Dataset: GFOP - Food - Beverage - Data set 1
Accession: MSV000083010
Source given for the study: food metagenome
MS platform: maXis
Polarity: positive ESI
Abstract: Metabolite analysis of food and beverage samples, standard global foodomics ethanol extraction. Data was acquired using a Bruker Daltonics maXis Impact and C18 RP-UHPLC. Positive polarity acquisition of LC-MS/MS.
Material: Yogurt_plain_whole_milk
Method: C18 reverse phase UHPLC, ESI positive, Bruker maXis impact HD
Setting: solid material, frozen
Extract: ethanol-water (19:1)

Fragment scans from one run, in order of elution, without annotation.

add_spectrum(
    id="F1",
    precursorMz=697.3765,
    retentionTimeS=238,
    mass_to_charge=[86.0968,129.1022,175.1177,198.1227,201.1225,202.1229,226.1169,229.1180,244.1286,271.1742,288.2015,311.2078,327.1627,387.2711,477.7912,478.2906,491.7871,492.2914,492.7930,500.3565,534.3329,534.8337,535.3370,539.3223,590.8774,591.3765,628.4172,629.4169,639.3855,639.8740,640.3785,648.3881,648.8875,649.3923,649.8879,697.3759],
    ab=[0.18,0.05,0.19,0.07,0.57,0.07,0.13,0.16,0.08,0.07,0.08,0.11,0.06,0.15,0.14,0.14,0.23,0.14,0.05,0.10,0.28,0.14,0.05,0.11,0.14,0.16,0.18,0.06,0.08,0.11,0.07,1.00,0.78,0.27,0.07,0.70]
)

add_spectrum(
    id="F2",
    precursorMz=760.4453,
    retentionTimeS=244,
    mass_to_charge=[70.0675,86.0966,129.1015,130.0560,147.0778,169.1309,173.1265,185.1657,186.1676,201.1211,213.1609,214.1617,216.0977,226.1173,227.1019,244.1279,245.1335,261.1217,282.1779,300.1891,354.2131,356.1927,408.2521,413.2779,425.2531,504.2456,505.2493,514.2857,514.7817,524.3178,525.3249,528.3267,576.8604,613.3541,720.4396,730.4108],
    ab=[0.04,0.04,0.07,0.04,0.16,0.06,0.04,0.23,0.05,0.05,0.13,0.05,0.07,0.10,0.05,1.00,0.09,0.04,0.05,0.15,0.12,0.04,0.04,0.03,0.06,0.15,0.04,0.12,0.05,0.11,0.06,0.04,0.07,0.04,0.06,0.05]
)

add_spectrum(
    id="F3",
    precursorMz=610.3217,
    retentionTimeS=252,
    mass_to_charge=[70.0667,120.0807,129.1021,136.0744,141.1006,143.1168,169.0977,171.1118,186.1225,199.1067,217.1326,218.1355,227.1019,228.1055,245.1274,246.1339,276.1526,326.1711,327.1747,333.1783,374.1695,403.2084,403.7103,404.2096,445.2442,471.2259,473.2392,480.2474,481.2442,502.2640,525.2702,525.7695,526.2746,560.7877,579.3140,580.3125],
    ab=[0.14,0.19,0.33,0.06,0.06,0.25,0.09,0.18,0.22,0.16,1.00,0.13,0.59,0.07,0.38,0.06,0.07,0.40,0.11,0.21,0.10,0.28,0.11,0.05,0.06,0.06,0.12,0.23,0.07,0.06,0.30,0.22,0.07,0.06,0.09,0.05]
)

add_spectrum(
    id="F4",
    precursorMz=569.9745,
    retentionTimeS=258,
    mass_to_charge=[70.0668,72.0827,84.0826,120.0806,121.0836,129.1012,133.0617,141.1013,169.0949,186.1221,199.1078,217.1327,219.1470,220.1458,227.1011,228.1078,240.1354,245.1247,247.1404,248.1445,316.1662,318.1853,326.1720,333.1884,346.1764,360.2227,374.1754,462.2318,464.2459,473.2746,507.7818,542.3273],
    ab=[0.06,0.05,0.05,1.00,0.06,0.25,0.07,0.09,0.13,0.09,0.14,0.23,0.49,0.05,0.32,0.05,0.04,0.12,0.19,0.03,0.04,0.03,0.10,0.04,0.03,0.06,0.05,0.05,0.04,0.05,0.05,0.04]
)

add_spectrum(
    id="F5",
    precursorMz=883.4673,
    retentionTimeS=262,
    mass_to_charge=[136.0745,147.0759,173.1291,201.1228,202.1248,217.1325,227.0986,235.1433,244.1280,245.1307,246.1276,255.1689,263.1374,300.1908,301.1929,357.2088,365.2174,408.1936,435.2602,463.2532,464.2568,530.2821,531.2851,532.3048,652.3420,652.8464,653.3444,695.3494,703.3484,707.3751,733.8760,734.3790,734.8814,816.4474,817.4358,883.4674],
    ab=[0.06,0.10,0.16,0.46,0.03,0.09,0.03,0.08,1.00,0.16,0.03,0.06,0.03,0.60,0.12,0.03,0.03,0.04,0.05,0.10,0.03,0.06,0.03,0.03,0.13,0.10,0.03,0.04,0.03,0.04,0.08,0.04,0.03,0.04,0.04,0.16]
)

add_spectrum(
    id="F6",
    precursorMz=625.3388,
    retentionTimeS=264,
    mass_to_charge=[289.9412,331.9525,351.9592,393.9698,413.9757,415.9702,455.9881,475.9915,477.9892,540.0061,541.0076,558.0176,622.0288,623.0322],
    ab=[0.01,0.02,0.01,0.03,0.03,0.02,0.03,0.03,0.05,0.12,0.03,0.05,1.00,0.27]
)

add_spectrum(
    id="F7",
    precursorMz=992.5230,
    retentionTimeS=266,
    mass_to_charge=[86.0970,129.1012,157.1323,185.1271,187.1077,200.1377,228.1345,233.1284,261.1215,298.2118,315.2006,357.1496,363.2044,386.2377,412.2554,424.1853,495.2206,504.2210,526.3005,549.3035,623.3185,624.3218,637.3297,654.3575,655.3607,755.3443,784.3970,801.4260,809.4203,810.4247,883.4405,884.4376,897.4801,914.5127,915.5104,992.5233],
    ab=[0.30,0.65,0.23,0.66,0.80,0.30,0.25,0.16,0.31,0.36,0.58,0.31,0.22,0.34,0.19,0.39,0.38,0.28,0.25,0.22,0.59,0.19,0.29,0.29,0.18,0.28,0.33,0.48,0.55,0.29,0.33,0.22,0.21,0.33,0.20,1.00]
)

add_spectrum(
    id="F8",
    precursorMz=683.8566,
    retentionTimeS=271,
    mass_to_charge=[70.0671,120.0806,121.0831,129.1016,141.1020,169.0962,186.1241,199.1049,217.1311,219.1492,220.1503,227.1014,228.1041,245.1261,247.1433,248.1477,276.1546,298.1758,316.1652,318.1824,326.1676,333.1781,403.2081,403.7039,471.2307,480.2448,481.2586,525.2703,525.7625,526.2711,560.7848,561.2849,570.2900,579.3130,622.0269,658.3585],
    ab=[0.14,0.58,0.08,0.25,0.11,0.25,0.17,0.07,0.26,1.00,0.11,0.38,0.09,0.24,0.82,0.18,0.08,0.07,0.12,0.11,0.30,0.12,0.13,0.10,0.06,0.20,0.06,0.22,0.10,0.10,0.20,0.08,0.07,0.13,0.08,0.08]
)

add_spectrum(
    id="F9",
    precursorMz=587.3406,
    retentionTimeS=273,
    mass_to_charge=[70.0686,129.1018,155.0814,382.2560,458.2593,481.2677,514.8102,515.3028,537.8055,538.3071,538.8130,558.0110,587.3413],
    ab=[0.04,0.03,0.09,0.04,0.05,0.06,0.06,0.04,0.18,0.15,0.07,0.05,1.00]
)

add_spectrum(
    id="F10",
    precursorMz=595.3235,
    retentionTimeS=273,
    mass_to_charge=[155.0850,226.1530,423.6912,445.2405,457.7251,458.2327,459.2316,466.2414,468.7533,469.2593,480.7358,514.2715,514.7742,522.7891,537.2775,537.7817,545.7964,574.3088,574.8141,586.8116,587.3145,588.3303,595.3239],
    ab=[0.07,0.05,0.05,0.07,0.17,0.08,0.07,0.16,0.06,0.07,0.10,0.08,0.09,0.07,0.15,0.13,0.08,0.08,0.07,0.19,0.10,0.09,1.00]
)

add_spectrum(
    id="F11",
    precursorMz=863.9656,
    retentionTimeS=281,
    mass_to_charge=[130.0492,147.0755,173.1284,201.1222,212.0999,227.1002,235.1412,244.1285,245.1305,246.1317,281.1241,299.1344,300.1900,301.1903,326.2066,337.2227,365.2202,366.2179,394.2081,397.2459,399.2013,412.2157,435.2582,463.2573,560.3044,576.3151,609.3356,610.3474,655.3394,656.3402,679.3763,707.3737,748.4359,759.4135,776.4286,777.4301],
    ab=[0.02,0.13,0.02,0.06,0.02,0.02,0.01,1.00,0.12,0.02,0.03,0.03,0.15,0.02,0.01,0.06,0.08,0.01,0.02,0.01,0.02,0.04,0.02,0.04,0.02,0.02,0.06,0.02,0.04,0.02,0.02,0.03,0.02,0.02,0.04,0.02]
)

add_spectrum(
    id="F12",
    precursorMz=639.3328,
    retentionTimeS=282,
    mass_to_charge=[70.0670,126.0503,150.0600,167.1203,171.1497,199.1064,199.1432,217.1320,227.1015,245.1275,249.1253,271.1147,292.1627,342.1859,358.2057,455.2552,474.7430,475.2174,491.7360,492.2407,492.7407,540.2637,540.7654,541.2678,541.7614,583.3231,584.3284,625.2683],
    ab=[0.14,0.04,0.06,0.04,0.22,0.06,0.18,0.14,0.08,0.08,0.04,0.04,0.04,0.05,0.04,0.04,0.06,0.06,0.26,0.14,0.06,1.00,0.76,0.24,0.05,0.19,0.05,0.07]
)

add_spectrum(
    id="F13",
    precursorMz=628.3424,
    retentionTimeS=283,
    mass_to_charge=[70.0665,72.0819,104.0521,120.0808,133.0323,150.0576,151.0608,171.1476,195.1124,199.1073,199.1427,214.1381,217.1334,227.1024,245.1262,249.1264,250.1272,292.1663,314.1847,326.1715,342.1795,343.1870,358.2126,375.2417,405.2133,427.2701,455.2643,456.2689,472.2939,473.2976,475.2208,486.2691,555.3312,583.3239,584.3268,585.3281],
    ab=[0.10,0.17,0.07,0.15,0.12,0.63,0.07,0.49,0.09,0.36,0.18,0.09,0.09,0.50,0.26,0.22,0.06,0.17,0.07,0.20,0.43,0.09,0.13,0.07,0.13,0.19,0.56,0.14,0.25,0.07,0.16,0.15,0.19,1.00,0.40,0.11]
)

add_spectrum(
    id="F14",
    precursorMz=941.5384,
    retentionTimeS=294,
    mass_to_charge=[136.0746,169.1336,181.0975,183.1489,197.1289,211.1431,231.1685,258.1088,264.1368,275.1015,292.1298,293.1334,310.2130,324.2245,326.1682,404.1432,421.1709,422.1727,441.3078,615.8713,617.2988,672.4129,730.3773,730.9534,731.3820,731.4496,731.9576,769.4099,787.3952,825.9617,826.4536,826.9543,882.4961,882.9949,883.5002,941.5373],
    ab=[0.49,0.09,0.24,0.15,0.11,0.10,0.29,0.10,0.12,0.20,1.00,0.14,0.18,0.13,0.08,0.08,0.70,0.16,0.23,0.16,0.14,0.14,0.24,0.15,0.08,0.14,0.15,0.10,0.12,0.19,0.17,0.09,0.17,0.18,0.14,0.72]
)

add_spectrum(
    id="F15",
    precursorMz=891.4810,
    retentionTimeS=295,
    mass_to_charge=[197.1264,199.1078,227.1024,228.1039,230.1120,249.1251,296.1959,297.1989,298.1765,326.1711,331.1601,342.1796,395.2668,397.2432,430.2257,455.2657,472.2925,475.2210,476.2258,496.3114,527.2824,555.3300,583.3256,584.3265,608.3404,609.3373,626.3493,627.3583,682.3973,697.4252,707.4088,708.4091,725.4197,726.4235,727.4278,809.4207],
    ab=[0.16,0.20,0.69,0.18,0.39,0.15,0.36,0.12,0.13,0.45,0.39,0.15,0.26,0.12,0.11,0.23,0.15,1.00,0.23,0.18,0.17,0.13,0.89,0.33,0.21,0.10,0.31,0.13,0.11,0.11,0.54,0.22,0.99,0.41,0.11,0.14]
)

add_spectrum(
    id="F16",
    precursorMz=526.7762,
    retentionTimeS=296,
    mass_to_charge=[70.0667,72.0827,120.0805,121.0829,141.1023,166.0859,167.0882,169.0973,199.1075,217.1325,218.1359,219.1501,227.1012,228.1077,245.1285,246.1287,247.1433,248.1491,265.1532,296.1602,298.1456,316.1624,317.1715,318.1811,326.1691,342.1789,349.1953,374.1699,392.1939,415.2364,416.2315,420.2321,443.2314,471.2266,474.2457,491.2517],
    ab=[0.11,0.07,1.00,0.09,0.10,0.50,0.05,0.23,0.24,0.42,0.06,0.27,0.60,0.09,0.27,0.05,0.28,0.09,0.14,0.06,0.06,0.13,0.06,0.15,0.19,0.06,0.06,0.06,0.05,0.07,0.05,0.06,0.05,0.21,0.06,0.11]
)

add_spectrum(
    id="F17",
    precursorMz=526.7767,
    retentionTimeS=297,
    mass_to_charge=[70.0677,71.0700,84.0531,120.0806,121.0832,141.1015,166.0855,169.0966,199.1068,200.1079,201.1233,217.1330,218.1374,219.1487,220.1525,227.1013,228.1074,245.1285,247.1437,248.1487,265.1502,288.1689,296.1612,298.1474,300.1705,316.1644,318.1797,326.1696,374.1691,415.2352,443.2267,471.2203,472.2230,473.2386,491.2581],
    ab=[0.11,0.08,0.04,1.00,0.12,0.15,0.28,0.14,0.25,0.04,0.05,0.54,0.15,0.38,0.04,0.49,0.05,0.40,0.29,0.08,0.06,0.07,0.07,0.08,0.07,0.16,0.11,0.14,0.08,0.07,0.06,0.10,0.04,0.05,0.07]
)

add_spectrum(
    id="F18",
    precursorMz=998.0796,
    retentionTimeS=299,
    mass_to_charge=[101.0711,136.0748,169.1328,203.1012,211.1428,213.0813,216.1010,217.1184,231.0959,231.1667,249.1608,258.1079,277.1545,292.1274,303.1293,314.1693,315.1709,318.1292,405.2152,406.2127,421.1740,441.3025,506.2616,533.2200,534.2514,535.2546,628.2883,730.3773,730.9515,826.4559,843.4583,882.5045,883.0010,900.4841,939.0284,998.0771],
    ab=[0.11,0.16,0.08,0.18,0.14,0.07,0.08,0.26,0.30,0.07,0.20,0.25,0.21,0.11,0.11,1.00,0.19,0.07,0.31,0.09,0.10,0.13,0.07,0.12,0.22,0.13,0.07,0.08,0.09,0.09,0.13,0.10,0.08,0.07,0.08,0.43]
)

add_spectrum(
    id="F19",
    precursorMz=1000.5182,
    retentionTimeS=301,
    mass_to_charge=[70.0675,183.1465,199.0665,201.1221,203.1013,204.1030,211.1408,215.1384,216.0965,217.1187,231.0961,284.1641,300.1176,303.1297,314.1703,315.1761,317.1450,318.1325,335.1556,340.1576,363.1735,398.2044,413.1990,428.1786,446.1849,515.2155,517.2617,524.3098,533.2244,534.2627,628.2952,646.3097,886.4686,922.4647,998.0668,1000.5148],
    ab=[0.04,0.05,0.04,0.04,0.28,0.04,0.07,0.04,0.20,0.15,0.29,0.04,0.06,0.13,1.00,0.16,0.05,0.06,0.05,0.04,0.06,0.04,0.04,0.07,0.04,0.08,0.05,0.06,0.05,0.05,0.06,0.04,0.04,0.04,0.06,0.04]
)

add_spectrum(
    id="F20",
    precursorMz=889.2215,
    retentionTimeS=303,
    mass_to_charge=[86.0961,110.0715,136.0757,173.1279,174.1289,183.1452,187.1435,188.1475,197.1284,199.1093,201.1236,202.1224,211.1389,215.1376,217.1183,218.1189,245.1283,284.1563,298.1662,302.1704,314.1709,315.1710,340.1528,363.1895,397.2365,398.2461,453.2475],
    ab=[0.10,0.15,0.08,0.61,0.10,0.09,0.17,0.06,0.15,0.06,0.50,0.06,0.06,0.12,0.33,0.06,0.07,0.21,0.06,0.21,1.00,0.12,0.07,0.07,0.06,0.06,0.06]
)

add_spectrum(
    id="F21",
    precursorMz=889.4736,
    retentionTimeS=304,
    mass_to_charge=[70.0657,86.0980,110.0721,119.0807,136.0776,173.1282,174.1295,187.1063,187.1427,201.1228,202.1245,211.1410,215.1402,217.1198,226.1234,229.1544,244.0928,245.1271,251.1497,266.1779,284.1584,302.1692,314.1707,315.1725,316.1789,340.1638,363.1847,369.2513,397.2433,413.1985,452.2771,524.3113,573.3130,583.3297,613.3114,638.3394],
    ab=[0.07,0.04,0.08,0.05,0.05,0.68,0.09,0.04,0.16,0.28,0.06,0.09,0.08,0.28,0.05,0.07,0.04,0.04,0.07,0.05,0.16,0.18,1.00,0.15,0.04,0.05,0.04,0.04,0.04,0.04,0.05,0.06,0.04,0.05,0.06,0.04]
)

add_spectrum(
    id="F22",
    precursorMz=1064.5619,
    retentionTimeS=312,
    mass_to_charge=[101.0728,120.0788,147.0753,173.1242,201.1216,211.1420,244.1281,245.1292,278.1475,284.1627,296.1560,296.1972,302.1698,323.1724,324.1597,341.1806,342.1816,343.1889,377.2144,395.2258,488.2499,526.2663,527.2742,673.3411],
    ab=[0.03,0.11,0.05,0.09,0.10,0.03,0.42,0.07,0.03,0.03,0.05,0.03,0.13,0.05,0.03,1.00,0.15,0.03,0.05,0.07,0.07,0.09,0.04,0.04]
)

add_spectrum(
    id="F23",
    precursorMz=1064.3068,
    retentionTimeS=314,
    mass_to_charge=[120.0783,136.0741,147.0786,167.1195,173.1301,183.1432,201.1225,227.1046,244.1276,245.1270,296.1980,302.1696,303.1757,326.1690,340.1658,341.1808,342.1857,343.1831,365.2147,367.2335,395.2247,455.2588,475.2264,488.2513,489.2532,526.2604,583.3193,615.8720,638.3565,645.3470,673.3300,879.4597],
    ab=[0.07,0.06,0.04,0.04,0.13,0.04,0.08,0.07,0.30,0.04,0.04,0.05,0.05,0.04,0.04,1.00,0.25,0.05,0.04,0.05,0.04,0.04,0.04,0.08,0.04,0.07,0.06,0.04,0.04,0.04,0.05,0.04]
)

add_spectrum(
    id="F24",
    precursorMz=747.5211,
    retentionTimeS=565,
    mass_to_charge=[184.0762,575.5034,576.5117,603.5303,604.5377,744.4980,747.5228],
    ab=[0.09,0.09,0.13,0.28,0.17,0.05,1.00]
)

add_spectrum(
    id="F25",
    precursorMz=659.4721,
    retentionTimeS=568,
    mass_to_charge=[657.4436,659.4691],
    ab=[0.05,1.00]
)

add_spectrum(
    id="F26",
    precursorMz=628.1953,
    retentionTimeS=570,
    mass_to_charge=[73.0478,149.0430,167.0545,207.0314,223.0627,224.0658,225.0429,226.0387,227.0224,266.9951,281.0512,285.0092,286.0107,287.0067,297.0818,298.0757,299.0616,300.0621,301.0564,341.0155,342.0193,355.0695,356.0688,357.0672,358.0709,359.0280,360.0285,361.0291,371.1019,372.1033,373.0748,373.1078,429.0902,430.0889,431.0863,445.1152],
    ab=[0.03,0.06,0.06,0.04,0.58,0.11,0.19,0.03,0.02,0.07,0.14,0.29,0.11,0.02,0.06,0.04,0.39,0.16,0.05,0.06,0.03,1.00,0.35,0.14,0.05,0.23,0.08,0.04,0.26,0.11,0.05,0.03,0.06,0.04,0.03,0.03]
)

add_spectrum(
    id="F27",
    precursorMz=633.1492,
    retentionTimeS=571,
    mass_to_charge=[167.0535,223.0623,224.0638,225.0561,285.0102,286.0108,287.0058,299.0614,300.0637,301.0617,342.0192,355.0677,356.0705,357.0698,358.0688,359.0308,359.0642,360.0285,362.0276,371.0988,373.1016,375.0740,431.0889,633.1491],
    ab=[0.04,0.09,0.04,0.06,0.05,0.06,0.04,0.09,0.05,0.08,0.03,0.11,0.12,0.22,0.10,0.05,0.03,0.04,0.04,0.04,0.07,0.03,0.03,1.00]
)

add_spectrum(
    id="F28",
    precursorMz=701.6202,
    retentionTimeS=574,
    mass_to_charge=[86.0968,105.0696,117.0682,124.9996,131.0860,145.0998,184.0724,185.0758,187.1463,201.1607,286.2173,355.2982,356.3016,367.3023,384.3259,385.3294,386.3357,401.3533,402.3565,403.3589,665.5981,666.6037,667.5999],
    ab=[0.02,0.02,0.01,0.02,0.03,0.01,1.00,0.06,0.01,0.01,0.01,0.08,0.02,0.02,0.75,0.22,0.03,0.36,0.09,0.02,0.23,0.11,0.02]
)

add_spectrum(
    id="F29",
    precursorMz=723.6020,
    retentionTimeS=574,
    mass_to_charge=[542.4948,666.4824,723.6022],
    ab=[0.01,0.01,1.00]
)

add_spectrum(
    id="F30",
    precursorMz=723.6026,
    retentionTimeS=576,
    mass_to_charge=[120.9651,146.9815,542.4922,543.4920,577.5189,579.5272,580.5368,601.5181,666.4843,667.4950,723.6022],
    ab=[0.02,0.02,0.05,0.02,0.02,0.04,0.02,0.03,0.05,0.02,1.00]
)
